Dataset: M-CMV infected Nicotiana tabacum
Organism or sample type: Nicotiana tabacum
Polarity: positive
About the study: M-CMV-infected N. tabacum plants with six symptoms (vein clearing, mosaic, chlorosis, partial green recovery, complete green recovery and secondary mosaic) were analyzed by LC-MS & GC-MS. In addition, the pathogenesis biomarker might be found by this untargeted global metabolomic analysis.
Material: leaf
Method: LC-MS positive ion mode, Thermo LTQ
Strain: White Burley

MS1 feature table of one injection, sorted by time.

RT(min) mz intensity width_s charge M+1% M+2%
0.64 716.8 3.5e4 3 - - -
0.64 770.7 3.4e4 3 - - -
0.64 117.1 3.2e4 3 - - -
0.64 936.1 3.0e4 4 - - -
0.64 820.9 3.0e4 2 - - -
0.64 600.6 3.0e4 3 - - -
0.64 780.8 3.0e4 3 - - -
0.64 954.5 2.8e4 2 1 91 -
0.64 520.9 2.8e4 3 - - -
0.64 872.5 2.8e4 3 - - -
0.64 586.8 2.7e4 2 - - -
0.64 818.9 2.7e4 2 - - -
0.64 596.8 2.7e4 3 - - -
0.64 792.7 2.5e4 3 - - -
0.64 788.6 2.5e4 3 - - -
0.64 952.7 2.5e4 2 - - -
0.64 614.9 2.5e4 4 - - -
0.64 778.8 2.5e4 4 - - -
0.64 668.8 2.5e4 4 - - -
0.64 868.6 2.4e4 2 - - -
0.64 693.9 2.2e4 4 - - -
0.64 836.5 2.1e4 2 - - -
0.64 681.0 2.1e4 2 - - -
0.64 592.8 2.1e4 2 - - -
0.64 577.0 2.0e4 5 - - -
0.64 790.5 2.0e4 3 - - -
0.64 578.7 1.9e4 5 - - -
0.64 908.0 1.9e4 4 - - -
0.64 428.9 1.9e4 5 - - -
0.64 560.6 1.9e4 2 - - -
0.64 979.5 1.9e4 3 - - -
0.64 114.3 1.9e4 1 - - -
0.64 866.8 1.8e4 3 - - -
0.64 919.7 1.7e4 3 - - -
0.64 944.8 1.7e4 3 - - -
0.64 772.7 1.6e4 2 - - -
0.64 814.5 1.6e4 6 - - -
0.64 589.9 1.6e4 4 - - -
0.64 86.9 1.6e4 4 - - -
0.65 524.5 8.0e4 3 - - -
0.65 608.8 6.7e4 2 - - -
0.65 620.8 6.1e4 2 1 31 -
0.65 369.0 5.8e4 1 - - -
0.65 297.0 5.8e4 3 - - -
0.65 602.8 5.7e4 1 - - -
0.65 514.9 5.2e4 2 - - -
0.65 598.7 4.9e4 2 - - -
0.65 530.8 4.3e4 1 - - -
0.65 612.9 4.2e4 2 - - -
0.65 223.0 4.2e4 3 - - -
0.65 706.7 4.0e4 1 - - -
0.65 623.0 3.9e4 2 - - -
0.65 766.4 3.7e4 3 1 48 -
0.65 850.8 3.6e4 3 - - -
0.65 454.9 3.5e4 3 - - -
0.65 823.9 3.5e4 1 - - -
0.65 698.7 3.5e4 3 - - -
0.65 662.8 3.4e4 2 - - -
0.65 296.3 3.4e4 3 - - -
0.65 682.8 3.3e4 3 - - -
0.65 712.1 3.3e4 3 - - -
0.65 842.5 3.1e4 1 - - -
0.65 685.0 3.0e4 2 - - -
0.65 980.5 3.0e4 2 - - -
0.65 540.9 3.0e4 3 - - -
0.65 276.9 3.0e4 2 - - -
0.65 846.6 2.9e4 5 - - -
0.65 684.3 2.9e4 1 - - -
0.65 900.2 2.9e4 4 1 69 -
0.65 697.5 2.9e4 9 - - -
0.65 903.9 2.9e4 3 - - -
0.65 768.4 2.8e4 2 - - -
0.65 604.8 2.8e4 4 - - -
0.65 760.6 2.8e4 3 - - -
0.65 190.4 2.8e4 1 - - -
0.65 860.6 2.7e4 2 1 56 -
0.65 849.6 2.7e4 1 - - -
0.65 657.9 2.7e4 2 - - -
0.65 779.7 2.6e4 1 - - -
0.65 817.8 2.6e4 2 - - -
0.65 949.8 2.6e4 2 1 89 -
0.65 666.7 2.6e4 3 - - -
0.65 597.8 2.6e4 2 - - -
0.65 854.7 2.6e4 3 1 78 -
0.65 567.7 2.6e4 1 - - -
0.65 676.9 2.5e4 3 1 67 -
0.65 912.8 2.5e4 6 - - -
0.65 522.0 2.5e4 3 - - -
0.65 724.7 2.5e4 3 1 64 -
0.65 569.8 2.4e4 4 - - -
0.65 432.9 2.4e4 2 - - -
0.65 495.0 2.4e4 2 - - -
0.65 442.4 2.4e4 3 - - -
0.65 605.9 2.4e4 3 - - -
0.65 848.7 2.4e4 2 - - -
0.65 958.7 2.3e4 3 - - -
0.65 844.5 2.3e4 3 1 65 -
0.65 804.7 2.3e4 3 1 63 -
0.65 894.4 2.3e4 3 - - -
0.65 810.9 2.3e4 6 1 78 -
0.65 910.9 2.3e4 4 - - -
0.65 830.6 2.3e4 2 1 66 -
0.65 573.9 2.3e4 2 - - -
0.65 815.7 2.2e4 1 - - -
0.65 782.8 2.2e4 4 - - -
0.65 566.7 2.2e4 1 - - -
0.65 360.9 2.2e4 2 - - -
0.65 548.8 2.2e4 2 - - -
0.65 834.6 2.1e4 3 - - -
0.65 982.6 2.1e4 3 - - -
0.65 941.6 2.1e4 2 - - -
0.65 945.5 2.1e4 2 1 89 -
0.65 929.8 2.1e4 2 - - -
0.65 745.8 2.0e4 1 - - -
0.65 519.9 2.0e4 3 - - -
0.65 916.5 2.0e4 3 - - -
0.65 879.1 1.9e4 7 1 87 -
0.65 828.4 1.9e4 5 1 54 -
0.65 749.8 1.9e4 4 - - -
0.65 735.1 1.9e4 3 - - -
0.65 649.7 1.9e4 1 - - -
0.65 726.6 1.9e4 4 - - -
0.65 852.6 1.8e4 2 - - -
0.65 748.7 1.8e4 1 - - -
0.65 723.7 1.8e4 2 - - -
0.65 728.4 1.7e4 2 - - -
0.65 944.2 1.7e4 3 - - -
0.65 651.9 1.6e4 6 - - -
0.65 801.7 1.6e4 4 - - -
0.65 636.4 1.6e4 3 - - -
0.65 100.0 4.8e4 2 - - -
0.65 927.0 4.5e4 1 1 32 -
0.65 920.7 4.2e4 2 - - -
0.65 343.0 4.1e4 2 - - -
0.65 923.3 4.1e4 2 1 39 -
0.65 640.9 4.0e4 2 - - -
0.65 905.7 3.7e4 1 - - -
0.65 345.0 3.6e4 1 - - -
0.65 714.8 3.6e4 2 - - -
0.65 972.9 3.4e4 3 1 56 -
0.65 994.5 3.3e4 2 - - -
0.65 886.7 3.2e4 3 - - -
0.65 889.5 3.0e4 1 - - -
0.65 739.5 2.9e4 2 - - -
0.65 998.8 2.8e4 2 - - -
0.65 961.0 2.7e4 2 - - -
0.65 897.8 2.6e4 1 1 54 -
0.65 895.6 2.5e4 3 - - -
0.65 663.8 2.4e4 2 - - -
0.65 819.8 2.3e4 3 - - -
0.65 839.5 2.3e4 3 - - -
0.65 747.8 2.3e4 2 - - -
0.65 863.4 2.2e4 2 - - -
0.65 720.8 2.0e4 3 - - -
0.65 890.8 1.9e4 4 - - -
0.65 753.7 1.8e4 3 - - -
0.65 759.5 1.8e4 2 - - -
0.65 888.2 1.7e4 1 - - -
0.65 858.7 1.6e4 3 - - -
0.65 881.6 1.5e4 3 - - -
0.66 570.6 5.3e4 2 - - -
0.66 316.2 4.2e4 2 - - -
0.66 918.8 3.4e4 4 - - -
0.66 829.9 2.6e4 3 - - -
0.66 584.6 3.5e4 1 - - -
0.66 278.1 3.5e4 1 - - -
0.66 320.0 2.3e4 3 - - -
0.67 90.0 7.1e4 2 - - -
0.68 277.2 3.1e4 2 - - -
0.68 323.0 2.0e4 2 - - -
0.68 334.0 8.2e4 2 - - -
0.68 189.2 7.4e4 2 - - -
0.68 201.2 6.7e4 3 - - -
0.68 306.2 6.1e4 2 - - -
0.68 295.0 5.5e4 4 - - -
0.68 220.0 4.5e4 3 - - -
0.68 338.3 4.4e4 2 - - -
0.68 152.1 4.2e4 4 - - -
0.68 323.9 3.3e4 2 - - -
0.68 332.2 3.0e4 3 - - -
0.68 300.1 2.9e4 2 - - -
0.68 368.0 2.2e4 1 - - -
0.68 355.4 2.0e4 2 - - -
0.68 327.1 1.5e4 4 - - -
0.69 249.9 6.1e4 1 - - -
0.69 350.0 4.0e4 2 1 24 -
0.69 283.9 4.0e4 2 - - -
0.69 162.3 3.8e4 2 - - -
0.69 327.9 1.8e4 2 - - -
0.69 86.0 1.7e4 2 - - -
0.70 233.2 4.9e4 2 - - -
0.70 248.2 2.2e4 2 - - -
0.70 213.1 1.8e4 4 - - -
0.70 145.1 7.2e4 4 - - -
0.70 246.3 7.1e4 2 - - -
0.70 181.1 5.3e4 26 - - -
0.70 346.0 3.8e4 2 - - -
0.70 195.0 3.3e4 4 - - -
0.70 296.1 2.3e4 2 1 30 -
0.70 345.3 2.3e4 2 - - -
0.70 325.1 2.0e4 2 - - -
0.71 166.1 5.3e4 2 - - -
0.71 180.1 4.4e4 4 - - -
0.71 221.2 1.7e4 5 - - -
0.72 146.2 5.6e4 2 - - -
0.72 293.3 5.0e4 2 1 28 -
0.72 129.1 3.9e4 2 - - -
0.73 373.4 5.6e4 3 - - -
0.73 125.0 2.6e4 4 - - -
0.73 127.1 2.5e4 6 - - -
0.73 91.9 1.9e4 25 - - -
0.74 179.2 5.6e4 2 - - -
0.74 110.1 3.9e4 3 - - -
0.74 111.0 3.6e4 3 - - -
0.74 259.2 2.4e4 2 - - -
0.74 247.2 1.8e4 4 - - -
0.74 203.2 5.1e4 2 - - -
0.74 246.3 4.9e4 2 - - -
0.74 311.3 2.2e4 3 1 23 -
0.74 281.3 1.8e4 2 - - -
0.74 165.1 1.8e4 8 - - -
0.75 360.2 3.2e4 7 - - -
0.75 532.2 1.7e4 2 1 22 16
0.76 295.3 7.8e4 3 - - -
0.76 150.1 4.8e4 2 - - -
0.76 849.7 3.1e4 2 1 18 11
0.76 113.0 2.4e4 8 - - -
0.76 255.1 4.2e4 3 - - -
0.76 370.2 3.9e4 2 1 32 -
0.76 222.1 3.4e4 5 - - -
0.76 850.1 2.3e4 3 1 24 14
0.76 416.4 2.3e4 3 - - -
0.76 308.1 1.9e4 3 - - -
0.76 201.1 1.5e4 6 - - -
0.78 115.1 2.4e4 9 - - -
0.78 97.0 1.8e4 3 - - -
0.79 224.9 4.2e4 3 - - -
0.80 184.1 6.9e4 2 - - -
0.80 401.7 6.3e4 2 1 10 -
0.80 242.1 5.6e4 4 - - -
0.81 309.9 4.5e4 2 1 22 12
0.81 401.1 3.3e4 3 - - -
0.81 235.1 2.0e4 2 - - -
0.81 215.1 2.0e4 3 - - -
0.82 522.1 2.2e4 4 1 22 -
0.83 263.2 3.8e4 2 - - -
0.83 271.2 2.0e4 2 - - -
0.83 224.2 1.5e4 9 - - -
0.83 168.0 7.2e4 4 - - -
0.83 167.1 4.3e4 24 - - -
0.84 269.2 1.7e4 3 - - -
0.85 244.3 2.4e4 2 - - -
0.85 306.2 1.9e4 2 - - -
0.85 123.0 1.8e4 17 - - -
0.85 143.1 2.4e4 26 - - -
0.86 172.1 6.7e4 2 - - -
0.86 182.1 6.0e4 4 - - -
0.86 294.3 2.7e4 4 - - -
0.86 190.2 2.1e4 5 - - -
0.86 138.1 2.0e4 2 - - -
0.87 684.1 6.2e4 2 1 30 -
0.87 264.3 5.2e4 2 - - -
0.87 248.0 4.6e4 4 - - -
0.87 265.3 2.4e4 3 - - -
0.87 267.2 2.3e4 3 - - -
0.88 101.0 4.4e4 28 - - -
0.88 249.1 2.3e4 5 - - -
0.89 157.0 3.9e4 4 - - -
0.89 436.8 2.4e4 3 - - -
0.89 236.1 2.0e4 2 - - -
0.89 266.0 1.7e4 10 - - -
0.89 340.2 4.3e4 4 - - -
0.89 203.1 2.8e4 4 - - -
0.91 162.1 3.4e4 4 - - -
0.91 246.2 7.4e4 2 - - -
0.91 270.3 3.6e4 2 - - -
0.91 251.0 1.9e4 2 - - -
0.91 292.0 1.5e4 2 - - -
0.92 208.9 4.9e4 2 - - -
0.92 413.8 4.1e4 2 1 21 -
0.92 522.2 2.5e4 2 1 35 -
0.92 369.0 2.5e4 2 1 27 -
0.92 219.1 1.7e4 3 - - -
0.92 237.1 1.5e4 3 - - -
0.92 307.2 1.5e4 3 - - -
0.93 196.0 2.2e4 4 - - -
0.93 206.2 3.0e4 7 - - -
0.94 247.3 8.2e4 2 - - -
0.94 303.1 5.6e4 2 - - -
0.95 208.1 2.0e4 6 - - -
0.95 179.1 3.1e4 2 - - -
0.95 88.0 2.7e4 17 - - -
0.97 291.8 2.3e4 3 - - -
0.97 361.0 1.6e4 3 1 36 -
0.97 235.0 7.9e4 2 - - -
0.97 487.1 7.5e4 1 1 25 4
0.97 220.1 4.9e4 2 - - -
0.97 396.0 3.9e4 2 1 26 -
0.97 191.0 2.8e4 2 - - -
0.97 234.1 2.1e4 11 - - -
0.98 275.3 3.7e4 3 - - -
0.99 219.1 5.4e4 4 - - -
0.99 233.1 1.9e4 3 - - -
1.00 242.0 8.2e4 3 - - -
1.00 174.1 3.3e4 3 - - -
1.00 346.1 2.6e4 2 1 22 -
1.02 186.1 4.9e4 4 - - -
1.02 139.0 2.7e4 3 - - -
1.02 217.2 2.7e4 2 - - -
1.03 477.4 3.2e4 2 1 29 -
1.03 86.0 6.0e4 2 - - -
1.03 261.2 4.4e4 3 - - -
1.03 295.9 2.2e4 4 - - -
1.04 189.2 8.0e4 3 - - -
1.05 164.1 3.4e4 4 - - -
1.05 238.2 3.5e4 3 - - -
1.07 245.2 3.7e4 2 - - -
1.07 262.1 1.5e4 2 - - -
1.08 338.2 7.8e4 2 - - -
1.08 447.8 4.5e4 2 - - -
1.09 242.8 2.6e4 2 - - -
1.09 128.1 2.1e4 2 - - -
1.10 130.1 7.4e4 3 - - -
1.10 270.2 1.8e4 2 - - -
1.10 283.3 1.6e4 2 - - -
1.10 296.1 6.8e4 5 - - -
1.10 427.1 5.0e4 2 - - -
1.10 317.4 2.0e4 3 - - -
1.10 266.0 1.8e4 2 - - -
1.10 232.1 1.7e4 2 - - -
1.11 295.6 2.6e4 5 - - -
1.12 430.2 1.6e4 3 - - -
1.12 300.5 1.6e4 2 - - -
1.12 661.8 5.4e4 2 - - -
1.12 415.0 5.1e4 2 - - -
1.12 175.0 4.6e4 2 - - -
1.12 430.9 4.4e4 2 1 30 -
1.12 391.2 3.7e4 2 - - -
1.12 511.0 3.2e4 2 1 34 -
1.12 402.9 2.8e4 3 1 35 -
1.12 308.2 2.7e4 2 - - -
1.12 476.9 2.6e4 3 - - -
1.12 213.0 2.2e4 2 - - -
1.12 510.0 2.2e4 2 - - -
1.12 658.2 2.2e4 2 - - -
1.12 402.1 1.8e4 4 - - -
1.12 107.2 1.8e4 2 - - -
1.12 513.0 1.8e4 2 - - -
1.12 657.2 1.7e4 2 - - -
1.13 608.6 5.9e4 2 - - -
1.13 226.0 5.9e4 2 - - -
1.13 402.7 4.1e4 2 1 23 19
1.13 392.0 3.7e4 2 - - -
1.13 610.1 2.3e4 2 1 39 -
1.13 475.8 2.0e4 2 - - -
1.13 607.2 1.8e4 2 - - -
1.13 225.2 1.8e4 3 - - -
1.13 359.1 1.8e4 3 - - -
1.14 411.4 6.7e4 2 - - -
1.14 302.0 5.7e4 2 - - -
1.14 301.2 1.6e4 2 - - -
1.14 206.2 5.3e4 2 - - -
1.14 283.3 2.7e4 3 - - -
1.14 254.1 2.1e4 2 - - -
1.14 140.2 1.6e4 2 - - -
1.15 515.3 8.6e4 1 - - -
1.15 114.2 6.7e4 2 - - -
1.15 119.0 6.3e4 2 - - -
1.15 356.0 6.2e4 2 - - -
1.15 215.2 3.2e4 2 - - -
1.15 231.1 2.1e4 3 - - -
1.15 282.1 2.0e4 2 - - -
1.15 277.2 1.5e4 3 - - -
1.16 440.8 7.4e4 6 - - -
1.16 195.1 5.2e4 3 - - -
1.16 246.1 2.7e4 4 - - -
1.16 288.3 1.8e4 3 - - -
1.16 552.6 1.5e4 4 - - -
1.17 423.1 6.7e4 2 - - -
1.17 314.3 2.3e4 4 - - -
1.17 291.3 2.1e4 3 - - -
1.17 193.2 1.7e4 2 - - -
1.19 110.3 3.2e4 1 - - -
1.19 88.0 3.0e4 9 - - -
1.19 117.1 1.6e4 3 - - -
1.20 204.1 2.2e4 2 - - -
1.21 251.1 1.6e4 3 - - -
1.21 341.4 3.0e4 2 1 24 -
1.22 96.4 6.5e4 2 - - -
1.22 515.5 4.5e4 2 - - -
1.22 80.2 2.5e4 6 - - -
1.23 235.2 4.7e4 7 - - -
1.24 110.8 6.0e4 7 - - -
1.24 589.1 2.5e4 3 - - -
1.24 363.9 1.7e4 2 - - -
1.26 172.2 4.2e4 4 - - -
1.26 352.2 1.9e4 2 - - -
1.26 174.2 1.9e4 2 - - -
1.26 277.3 1.5e4 3 - - -
1.27 144.1 6.0e4 2 - - -
